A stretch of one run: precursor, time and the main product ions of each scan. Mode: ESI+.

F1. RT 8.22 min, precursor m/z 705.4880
133.089,"1"
226.958,"1"
293.214,"1"
335.218,"1"
337.107,"1"
362.938,"1"
647.474,"2"
701.487,"1"
702.496,"4"
703.319,"1"
703.507,"6"
705.488,"100"

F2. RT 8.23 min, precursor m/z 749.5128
184.077,"2"
277.225,"2"
683.442,"2"
730.542,"1"
745.505,"2"
746.466,"2"
746.518,"6"
747.515,"8"
747.979,"2"
749.515,"100"

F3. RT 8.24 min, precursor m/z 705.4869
184.077,"1"
226.955,"1"
335.229,"1"
357.281,"1"
365.139,"3"
647.477,"2"
702.494,"7"
703.502,"8"
705.488,"100"

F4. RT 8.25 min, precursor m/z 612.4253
103.041,"1"
117.093,"1"
133.089,"2"
166.127,"2"
175.139,"1"
179.069,"1"
181.131,"1"
189.040,"1"
215.133,"1"
269.142,"1"
279.237,"2"
317.182,"2"
410.314,"1"
609.413,"5"
609.921,"3"
610.412,"4"
610.528,"4"
612.425,"100"

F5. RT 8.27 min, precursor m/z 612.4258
117.095,"2"
133.088,"1"
157.110,"1"
175.140,"1"
279.224,"1"
283.270,"1"
317.177,"2"
331.217,"1"
386.391,"1"
447.304,"1"
559.438,"1"
609.336,"1"
609.416,"3"
609.927,"1"
610.398,"2"
610.434,"2"
610.523,"1"
612.425,"100"

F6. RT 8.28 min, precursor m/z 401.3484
97.103,"2"
109.066,"5"
120.084,"3"
137.062,"100"
138.065,"11"
149.098,"2"
151.079,"4"
163.079,"13"
177.094,"30"
178.098,"4"
191.110,"12"
398.386,"3"
399.318,"7"

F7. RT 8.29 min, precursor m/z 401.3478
81.072,"3"
109.065,"4"
109.104,"3"
111.116,"3"
137.062,"100"
138.065,"11"
149.101,"3"
151.079,"3"
163.079,"9"
177.095,"30"
178.100,"2"
191.110,"13"
399.313,"7"

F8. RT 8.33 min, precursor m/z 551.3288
133.090,"2"
217.112,"2"
331.221,"3"
384.209,"2"
393.203,"3"
449.258,"11"
450.262,"3"
451.275,"5"
477.256,"11"
478.261,"5"
495.265,"3"
548.381,"3"
548.449,"3"
549.310,"7"
549.376,"7"
549.420,"4"
551.328,"100"

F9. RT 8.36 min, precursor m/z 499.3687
90.977,"4"
496.579,"11"
497.288,"16"
497.418,"92"
499.367,"100"

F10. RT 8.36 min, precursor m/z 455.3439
95.087,"5"
123.116,"5"
147.123,"6"
184.890,"4"
187.151,"5"
382.376,"5"
437.346,"8"
452.321,"5"
452.526,"45"
453.325,"6"
453.529,"33"
455.343,"100"

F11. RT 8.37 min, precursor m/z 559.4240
109.066,"2"
133.088,"2"
309.208,"3"
311.223,"2"
339.254,"3"
519.312,"3"
520.315,"3"
521.323,"2"
556.433,"3"
557.316,"3"
557.385,"10"
557.456,"6"
559.428,"100"

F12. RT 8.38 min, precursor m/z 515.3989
363.179,"2"
477.343,"3"
495.341,"2"
512.414,"2"
512.457,"2"
513.363,"12"
513.453,"2"
515.400,"100"

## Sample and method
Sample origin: Homo sapiens
Instrument: impact
Run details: method: C18 reverse phase, positive ESI, Bruker Maxis Impact; extract: methanol-water (1:1); material: feces; clinical group: healthy
Data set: SEED Grants - - Fecal
